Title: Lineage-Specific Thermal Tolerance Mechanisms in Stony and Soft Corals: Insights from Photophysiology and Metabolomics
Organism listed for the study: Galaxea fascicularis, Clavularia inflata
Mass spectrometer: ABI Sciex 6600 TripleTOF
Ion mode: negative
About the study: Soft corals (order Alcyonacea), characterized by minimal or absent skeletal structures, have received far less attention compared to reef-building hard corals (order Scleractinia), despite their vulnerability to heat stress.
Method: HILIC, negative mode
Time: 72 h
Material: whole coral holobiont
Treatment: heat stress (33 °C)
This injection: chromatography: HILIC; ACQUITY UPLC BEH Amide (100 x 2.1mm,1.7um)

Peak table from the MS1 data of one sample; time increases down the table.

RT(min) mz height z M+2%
2.38 161.968 2.3e3 - -
2.38 326.090 1.7e3 - -
2.38 343.031 1.6e3 - -
2.38 342.123 1.6e3 - -
2.39 792.566 1.5e4 1 -
2.39 784.544 7.5e3 1 -
2.39 559.298 2.8e3 - -
2.39 536.295 1.8e3 - -
2.39 762.561 1.8e3 - -
2.39 1148.576 1.8e3 - -
2.40 217.002 2.5e4 - -
2.40 751.550 1.6e4 - -
2.40 169.036 1.4e4 - -
2.40 772.505 1.4e4 1 -
2.40 620.375 1.4e4 - -
2.40 245.043 1.3e4 - -
2.40 430.132 1.2e4 1 -
2.40 582.371 1.1e4 1 -
2.40 141.016 7.7e3 - -
2.40 236.991 7.2e3 1 -
2.40 765.536 6.0e3 - -
2.40 766.527 6.0e3 1 -
2.40 493.127 5.5e3 - -
2.40 122.975 4.6e3 - -
2.40 647.365 3.7e3 - -
2.40 305.085 3.5e3 - -
2.40 874.578 2.8e3 - -
2.40 438.282 2.2e3 - -
2.40 278.037 2.2e3 - -
2.41 254.069 1.6e4 1 -
2.41 244.051 1.2e4 - -
2.41 738.334 9.6e3 - -
2.41 610.157 7.8e3 1 19
2.41 96.960 6.5e3 - -
2.41 608.178 5.2e3 - -
2.41 194.048 4.9e3 - -
2.41 425.121 3.6e3 - -
2.41 299.017 3.3e3 - -
2.41 906.562 2.7e3 - -
2.41 95.952 2.7e3 - -
2.41 870.616 2.5e3 - -
2.41 770.493 2.5e3 - -
2.41 406.013 2.3e3 - -
2.41 257.044 1.9e3 - -
2.41 270.063 1.8e3 - -
2.41 670.216 1.7e3 - -
2.41 79.957 1.6e3 - -
2.41 548.158 1.4e3 - -
2.42 840.559 8.4e3 - -
2.42 568.392 7.9e3 1 -
2.42 587.498 5.0e3 1 -
2.42 619.333 3.7e3 - -
2.42 159.014 3.7e3 - -
2.42 872.592 3.0e3 - -
2.42 627.274 2.7e3 - -
2.42 740.500 2.3e3 - -
2.42 256.058 2.2e3 - -
2.42 637.274 2.1e3 - -
2.42 1039.538 2.1e3 - -
2.42 301.024 2.1e3 - -
2.42 916.594 1.8e3 - -
2.42 280.017 1.7e3 - -
2.42 740.336 1.6e3 - -
2.42 448.202 1.5e3 - -
2.43 858.583 1.4e4 1 -
2.43 744.476 1.2e4 1 20
2.43 790.605 4.2e3 - -
2.43 762.579 3.7e3 - -
2.43 569.393 2.3e3 - -
2.44 170.029 1.2e4 - -
2.44 964.678 5.1e3 - -
2.44 595.392 4.9e3 - -
2.44 774.523 4.1e3 - -
2.44 559.468 3.8e3 - -
2.44 239.063 2.1e3 - -
2.44 876.619 1.9e3 - -
2.46 584.133 1.2e4 - -
2.46 579.263 1.1e4 - -
2.46 509.283 8.6e3 1 15
2.46 1044.588 7.7e3 - -
2.46 846.591 7.1e3 - -
2.46 554.341 5.4e3 - -
2.46 401.080 5.2e3 - -
2.46 586.130 5.1e3 - -
2.46 1009.581 4.5e3 1 -
2.46 690.200 4.4e3 - -
2.46 596.134 3.9e3 - -
2.46 267.122 3.8e3 - -
2.46 1069.602 3.7e3 1 -
2.46 767.189 3.5e3 - -
2.46 123.901 2.8e3 - -
2.46 507.436 2.8e3 - -
2.46 192.957 2.4e3 - -
2.46 1073.571 2.2e3 - -
2.46 125.899 1.9e3 - -
2.46 1072.575 1.6e3 - -
2.47 180.032 2.1e4 1 -
2.47 936.645 1.6e4 1 19
2.47 342.263 1.4e4 - -
2.47 830.577 1.4e4 1 -
2.47 862.606 1.3e4 1 -
2.47 802.547 1.2e4 1 -
2.47 220.021 1.2e4 - -
2.47 1176.580 1.1e4 1 57
2.47 553.251 5.9e3 - -
2.47 1150.562 5.0e3 1 51
2.47 226.033 4.4e3 - -
2.47 224.032 3.9e3 - -
2.47 800.532 3.4e3 - -
2.47 232.021 3.3e3 - -
2.47 389.204 3.2e3 - -
2.47 890.524 3.1e3 - -
2.47 642.090 2.6e3 - -
2.47 409.220 2.3e3 - -
2.47 1004.561 2.2e3 - -
2.47 583.309 2.0e3 - -
2.47 193.017 1.8e3 - -
2.47 135.894 1.8e3 - -
2.47 366.196 1.8e3 - -
2.47 411.234 1.7e3 - -
2.47 337.121 1.7e3 - -
2.47 877.634 1.6e3 - -
2.48 912.600 1.7e4 1 49
2.48 182.929 1.2e4 - -
2.48 983.564 1.2e4 1 -
2.48 209.948 9.9e3 - -
2.48 805.544 9.6e3 1 -
2.48 378.994 9.0e3 - -
2.48 381.189 7.8e3 - -
2.48 577.235 7.8e3 - -
2.48 333.119 7.4e3 - -
2.48 230.024 7.1e3 - -
2.48 383.204 5.4e3 - -
2.48 699.354 5.3e3 1 -
2.48 961.575 5.0e3 1 -
2.48 679.177 5.0e3 1 -
2.48 391.208 4.5e3 - -
2.48 495.437 4.2e3 - -
2.48 675.144 4.0e3 - -
2.48 397.184 3.6e3 - -
2.48 609.227 3.4e3 - -
2.48 380.990 3.3e3 - -
2.48 413.178 3.3e3 - -
2.48 673.337 3.0e3 - -
2.48 403.183 2.9e3 - -
2.48 546.339 2.9e3 - -
2.48 236.022 2.7e3 - -
2.48 1029.569 2.7e3 1 -
2.48 253.988 2.6e3 - -
2.48 385.220 2.6e3 - -
2.48 407.203 2.6e3 - -
2.48 399.198 2.3e3 - -
2.48 395.167 2.2e3 - -
2.48 670.185 2.2e3 - -
2.48 551.223 2.1e3 - -
2.48 423.977 1.9e3 - -
2.48 607.307 1.9e3 - -
2.48 698.553 1.8e3 - -
2.48 424.971 1.8e3 - -
2.48 419.171 1.7e3 - -
2.48 590.151 1.7e3 - -
2.48 361.170 1.7e3 - -
2.48 423.198 1.6e3 - -
2.48 398.101 1.6e3 - -
2.48 655.328 1.6e3 - -
2.48 349.199 1.6e3 - -
2.48 303.136 1.5e3 - -
2.48 497.282 1.5e3 - -
2.48 132.867 1.5e3 - -
2.48 987.592 1.5e3 - -
2.49 367.210 1.3e4 1 -
2.49 1043.587 1.2e4 - -
2.49 184.927 5.3e3 - -
2.49 328.247 5.3e3 - -
2.49 701.160 5.0e3 1 -
2.49 806.561 5.0e3 - -
2.49 325.200 4.7e3 - -
2.49 273.995 4.2e3 - -
2.49 226.995 3.7e3 - -
2.49 373.052 3.2e3 - -
2.49 329.232 2.8e3 - -
2.49 770.182 2.5e3 - -
2.49 405.189 2.4e3 - -
2.49 537.483 2.3e3 - -
2.49 92.927 2.0e3 - -
2.49 1081.523 1.6e3 - -
2.49 601.261 1.6e3 - -
2.50 483.267 2.4e4 1 -
2.50 271.998 1.0e4 - -
2.50 884.572 4.1e3 - -
2.50 344.121 3.3e3 - -
2.50 615.231 2.9e3 - -
2.50 674.501 1.7e3 - -
2.50 605.293 1.5e3 - -
2.51 575.222 5.9e3 - -
2.52 535.298 2.0e4 1 -
2.52 956.537 1.7e4 - -
2.52 1001.577 1.2e4 1 66
2.52 593.231 6.8e3 - -
2.52 1089.447 6.2e3 1 66
2.52 930.522 5.8e3 - -
2.52 1049.470 5.1e3 - -
2.52 847.596 3.2e3 - -
2.52 788.533 2.6e3 - -
2.52 509.452 2.6e3 - -
2.52 688.521 2.4e3 - -
2.52 724.500 2.2e3 - -
2.52 712.564 2.0e3 - -
2.52 937.578 1.9e3 - -
2.52 689.156 1.8e3 - -
2.52 390.234 1.6e3 - -
2.52 591.212 1.6e3 - -
2.52 467.407 1.6e3 - -
2.52 726.499 1.6e3 - -
2.52 616.215 1.5e3 - -
2.53 1051.481 1.9e4 1 73
2.53 990.354 1.1e4 1 -
2.53 935.555 6.3e3 - -
2.53 581.291 6.1e3 1 -
2.53 595.240 4.9e3 - -
2.53 393.221 3.9e3 - -
2.53 1103.420 3.9e3 1 86
2.53 1083.543 3.9e3 1 -
2.53 1067.450 3.3e3 1 95
2.53 707.586 2.5e3 - -
2.53 583.304 2.1e3 - -
2.54 1087.441 6.2e3 - -
2.54 935.567 5.3e3 1 -
2.54 361.174 3.6e3 - -
2.54 664.448 3.6e3 - -
2.54 820.564 1.7e3 - -
2.55 989.539 2.1e4 1 -
2.55 929.519 1.3e4 - -
2.55 1026.471 9.8e3 - -
2.55 758.489 5.3e3 - -
2.55 819.551 4.4e3 - -
2.55 1077.405 2.7e3 - -
2.55 962.414 2.1e3 - -
2.55 660.495 2.1e3 - -
2.55 1031.501 1.6e3 - -
2.56 1027.469 1.4e4 1 24
2.56 964.422 1.1e4 - -
2.56 579.276 8.8e3 1 -
2.56 1063.432 6.9e3 1 72
2.56 980.595 6.2e3 1 -
2.56 1061.430 5.3e3 1 -
2.56 898.583 4.3e3 - -
2.56 1057.530 3.2e3 - -
2.56 1041.440 2.5e3 - -
2.56 985.501 2.1e3 - -
2.56 667.400 1.6e3 - -
2.57 521.283 2.2e4 1 -
2.57 679.173 5.8e3 - -
2.57 172.020 4.5e3 - -
2.57 665.180 2.6e3 - -
2.57 905.518 2.0e3 - -
2.57 327.214 1.9e3 - -
2.57 953.489 1.8e3 - -
2.58 279.037 2.5e4 1 32
2.58 134.891 2.1e4 - -
2.58 170.023 1.5e4 - -
2.58 677.117 1.2e4 1 83
2.58 909.548 9.9e3 1 -
2.58 615.225 9.2e3 - -
2.58 397.256 8.3e3 1 -
2.58 211.107 6.8e3 - -
2.58 907.532 5.5e3 1 -
2.58 300.038 5.3e3 - -
2.58 730.459 5.3e3 - -
2.58 136.891 5.1e3 - -
2.58 917.500 4.6e3 - -
2.58 915.596 4.6e3 1 -
2.58 636.419 4.2e3 - -
2.58 92.025 4.1e3 - -
2.58 577.242 3.8e3 - -
2.58 124.991 3.5e3 - -
2.58 553.515 3.0e3 - -
2.58 617.208 3.0e3 - -
2.58 511.297 2.9e3 - -
2.58 489.301 2.0e3 - -
2.58 1039.450 1.4e3 - -
2.58 134.626 1.4e3 - -
2.60 509.283 1.9e4 1 -
2.60 613.232 1.5e4 - -
2.60 653.199 1.1e4 - -
2.60 243.061 7.5e3 - -
2.60 133.628 5.7e3 - -
2.60 911.569 3.7e3 - -
2.60 625.217 1.9e3 - -
2.60 540.361 1.7e3 - -
2.60 581.249 1.7e3 - -
2.60 454.091 1.4e3 - -
2.61 939.481 1.5e4 1 -
2.61 452.091 3.7e3 - -
2.61 603.198 3.4e3 - -
2.61 661.145 2.6e3 - -
2.62 507.269 1.4e4 - -
2.62 553.263 8.3e3 1 -
2.62 1163.464 7.9e3 1 51
2.62 1007.507 5.4e3 1 -
2.62 601.188 2.2e3 - -
2.62 686.416 1.7e3 - -
2.62 624.183 1.5e3 - -
2.63 607.179 2.5e4 2 -
2.63 608.179 1.8e4 1 -
2.63 742.234 1.3e4 1 22
2.63 703.106 1.2e4 1 -
2.63 701.111 1.2e4 - -
2.63 577.188 1.1e4 - -
2.63 641.109 1.1e4 1 -
2.63 733.174 1.0e4 1 24
2.63 531.162 7.5e3 1 -
2.63 579.186 7.3e3 - -
2.63 659.151 5.4e3 - -
2.63 917.490 5.2e3 1 -
2.63 873.329 4.8e3 - -
2.63 229.064 4.3e3 - -
2.63 608.681 3.9e3 2 -
2.63 658.143 3.4e3 - -
2.63 671.190 2.8e3 - -
2.63 541.261 1.8e3 - -
2.63 676.141 1.6e3 - -
2.63 551.248 1.6e3 - -
2.64 481.254 2.1e4 1 -
2.64 982.495 1.6e3 - -
2.65 897.527 2.5e4 1 59
2.65 155.910 1.8e4 - -
2.65 687.146 5.6e3 1 58
2.65 1023.505 5.6e3 1 -
2.65 575.175 3.9e3 - -
2.65 675.133 1.9e3 - -
2.66 198.953 1.5e4 - -
2.66 258.920 1.4e4 1 12
2.66 627.280 8.2e3 1 18
2.66 341.063 6.6e3 - -
2.66 312.907 5.5e3 - -
2.66 257.926 4.6e3 - -
2.66 330.917 4.5e3 - -
2.66 197.957 4.3e3 - -
2.66 276.931 3.9e3 - -
2.66 302.927 3.8e3 - -
2.66 380.903 3.5e3 1 -
2.66 648.457 3.2e3 - -
2.66 343.058 3.0e3 - -
2.66 300.994 3.0e3 - -
2.66 184.930 2.9e3 - -
2.66 895.519 2.6e3 - -
2.66 314.904 2.6e3 - -
2.66 332.914 2.1e3 - -
2.66 199.953 1.9e3 - -
2.66 301.984 1.7e3 - -
2.66 532.195 1.6e3 - -
2.67 337.121 5.9e3 - -
2.67 621.174 3.6e3 1 105
2.67 159.905 3.6e3 - -
2.67 339.179 3.6e3 - -
2.67 871.510 3.3e3 - -
2.67 297.996 2.8e3 - -
2.67 319.002 2.6e3 - -
2.67 981.490 2.4e3 - -
2.67 287.075 2.0e3 - -
2.67 252.941 2.0e3 - -
2.67 301.929 1.7e3 - -
2.67 585.200 1.5e3 - -
2.68 146.866 1.5e4 - -
2.68 144.869 1.4e4 - -
2.68 157.908 1.4e4 - -
2.68 558.325 7.2e3 - -
2.68 148.863 5.2e3 - -
2.68 658.379 3.6e3 1 34
2.68 607.312 3.1e3 1 -
2.68 299.991 2.4e3 - -
2.68 156.911 2.3e3 - -
2.68 256.766 1.6e3 - -
2.68 158.908 1.6e3 - -
2.69 999.501 8.9e3 1 55
2.69 1009.520 8.5e3 1 53
2.69 605.295 2.3e3 - -
2.69 1041.510 1.7e3 1 47
2.70 620.422 4.0e3 1 -
2.70 601.265 2.3e3 - -
2.70 997.493 2.1e3 1 -
2.70 242.960 1.7e3 - -
2.70 640.368 1.7e3 - -
2.71 581.293 1.4e4 1 29
2.71 830.582 1.0e4 1 -
2.71 657.135 2.5e3 - -
2.71 254.005 2.0e3 - -
2.71 828.565 1.8e3 1 -
2.71 659.140 1.8e3 - -
2.73 579.277 1.8e4 1 -
2.73 609.225 2.7e3 - -
2.73 252.940 2.0e3 - -
2.73 395.240 1.8e3 - -
2.74 802.552 1.2e4 1 27
2.74 131.890 1.1e4 - -
2.74 302.064 1.1e4 1 33
2.74 983.507 4.2e3 1 66
2.74 246.137 3.6e3 - -
2.74 772.198 3.0e3 1 63
